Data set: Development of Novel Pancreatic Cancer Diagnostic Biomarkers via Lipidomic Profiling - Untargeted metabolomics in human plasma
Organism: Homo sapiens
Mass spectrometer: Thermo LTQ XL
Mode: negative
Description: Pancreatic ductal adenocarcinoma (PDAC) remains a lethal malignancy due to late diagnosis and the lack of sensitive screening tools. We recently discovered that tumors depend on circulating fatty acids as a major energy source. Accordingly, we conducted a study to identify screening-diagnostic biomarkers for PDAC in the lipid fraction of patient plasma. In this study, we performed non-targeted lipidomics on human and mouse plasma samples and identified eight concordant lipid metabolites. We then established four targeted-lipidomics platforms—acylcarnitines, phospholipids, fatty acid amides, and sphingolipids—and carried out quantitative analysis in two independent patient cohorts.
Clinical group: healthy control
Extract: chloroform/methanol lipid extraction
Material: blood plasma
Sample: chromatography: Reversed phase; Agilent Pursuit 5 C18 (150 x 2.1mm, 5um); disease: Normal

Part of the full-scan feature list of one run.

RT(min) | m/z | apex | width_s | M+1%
0.28 | 91.0 | 9.1e5 | 6 | -
0.45 | 91.0 | 1.6e6 | 3 | -
0.50 | 157.0 | 4.4e4 | 4 | -
0.55 | 91.0 | 1.0e6 | 4 | -
0.67 | 155.0 | 4.8e4 | 9 | -
0.87 | 91.0 | 2.5e6 | 3 | -
0.87 | 89.0 | 1.1e5 | 52 | -
0.87 | 155.0 | 7.4e4 | 8 | -
0.94 | 187.1 | 6.3e4 | 18 | -
1.06 | 160.8 | 1.0e6 | 3 | -
1.06 | 162.8 | 1.0e6 | 3 | -
1.06 | 197.8 | 8.9e5 | 3 | -
1.06 | 195.8 | 6.8e5 | 3 | -
1.06 | 199.8 | 4.3e5 | 3 | -
1.06 | 164.8 | 3.2e5 | 3 | -
1.06 | 156.9 | 2.1e5 | 4 | -
1.07 | 81.0 | 3.5e5 | 3 | -
1.09 | 150.9 | 1.5e6 | 4 | -
1.09 | 152.9 | 1.4e6 | 4 | -
1.09 | 210.8 | 9.1e5 | 4 | -
1.09 | 208.8 | 6.9e5 | 4 | -
1.10 | 94.9 | 1.4e6 | 6 | -
1.10 | 268.8 | 1.1e6 | 4 | -
1.10 | 266.8 | 7.5e5 | 3 | -
1.10 | 270.8 | 7.0e5 | 3 | -
1.10 | 154.9 | 4.7e5 | 4 | -
1.10 | 212.8 | 4.3e5 | 3 | -
1.10 | 92.9 | 1.2e6 | 8 | -
1.10 | 217.0 | 1.1e6 | 10 | -
1.11 | 215.0 | 3.7e6 | 10 | -
1.14 | 160.9 | 5.2e5 | 8 | -
1.14 | 218.9 | 3.9e5 | 6 | -
1.14 | 220.9 | 3.8e5 | 6 | -
1.17 | 230.9 | 3.3e5 | 8 | -
1.18 | 228.9 | 5.1e5 | 8 | -
1.19 | 103.0 | 2.1e6 | 10 | -
1.19 | 296.9 | 3.0e5 | 7 | -
1.20 | 105.0 | 7.2e5 | 10 | -
1.20 | 170.9 | 6.4e5 | 9 | -
1.21 | 113.0 | 3.7e6 | 8 | -
1.21 | 238.9 | 7.3e5 | 8 | -
1.21 | 181.0 | 6.8e5 | 7 | -
1.21 | 249.0 | 5.2e5 | 7 | -
1.21 | 306.9 | 3.1e5 | 5 | -
1.21 | 129.0 | 2.3e5 | 4 | -
1.22 | 179.1 | 1.8e6 | 10 | -
1.22 | 225.1 | 1.6e6 | 10 | -
1.27 | 157.0 | 3.0e5 | 6 | -
1.29 | 89.0 | 3.5e5 | 9 | -
1.29 | 147.0 | 2.9e5 | 4 | -
1.30 | 91.0 | 1.2e6 | 4 | -
1.30 | 103.0 | 1.9e5 | 3 | -
1.32 | 167.0 | 3.0e5 | 6 | -
1.33 | 150.9 | 4.6e5 | 17 | -
1.33 | 268.9 | 3.3e5 | 12 | -
1.33 | 210.8 | 2.9e5 | 11 | -
1.33 | 208.8 | 2.3e5 | 11 | -
1.33 | 270.8 | 1.9e5 | 4 | -
1.33 | 266.8 | 1.9e5 | 3 | -
1.34 | 152.9 | 4.8e5 | 17 | -
1.36 | 162.8 | 1.1e6 | 25 | -
1.36 | 164.8 | 3.4e5 | 24 | -
1.37 | 367.2 | 3.3e5 | 3 | -
1.38 | 129.1 | 5.3e5 | 5 | -
1.40 | 195.8 | 6.5e5 | 26 | -
1.41 | 197.8 | 7.9e5 | 26 | -
1.41 | 199.8 | 4.1e5 | 26 | -
1.42 | 160.8 | 1.2e6 | 25 | -
1.42 | 171.1 | 1.4e5 | 2 | -
1.47 | 369.2 | 1.9e5 | 4 | -
1.62 | 242.2 | 2.9e5 | 6 | -
1.70 | 412.2 | 1.0e6 | 21 | -
1.73 | 410.2 | 3.3e6 | 21 | 23
1.74 | 420.2 | 3.5e6 | 13 | 25
1.74 | 413.2 | 2.2e5 | 19 | -
1.78 | 374.2 | 4.8e5 | 12 | -
1.81 | 239.1 | 3.1e5 | 8 | -
1.88 | 269.8 | 1.3e5 | 12 | -
1.89 | 154.9 | 1.4e5 | 32 | -
2.06 | 293.2 | 8.7e5 | 9 | 19
2.06 | 329.2 | 3.2e5 | 10 | -
2.09 | 191.1 | 4.4e5 | 8 | -
2.10 | 239.1 | 1.5e5 | 6 | -
2.15 | 269.8 | 8.1e4 | 6 | -
2.25 | 91.0 | 8.9e5 | 5 | -
2.25 | 221.8 | 1.1e5 | 21 | -
2.26 | 255.8 | 2.5e5 | 36 | -
2.26 | 257.8 | 2.5e5 | 35 | -
2.31 | 219.8 | 1.7e5 | 29 | -
2.33 | 187.1 | 9.4e4 | 48 | -
2.44 | 91.0 | 1.3e6 | 3 | -
2.44 | 164.9 | 2.1e5 | 66 | -
2.44 | 170.9 | 1.4e5 | 35 | -
2.44 | 232.9 | 8.6e4 | 23 | -
2.45 | 213.0 | 1.8e5 | 94 | -
2.46 | 213.1 | 7.6e4 | 6 | -
2.48 | 267.1 | 9.9e4 | 7 | -
2.51 | 448.3 | 7.1e4 | 4 | -
2.62 | 91.0 | 9.5e5 | 3 | -
2.62 | 105.0 | 1.7e5 | 61 | -
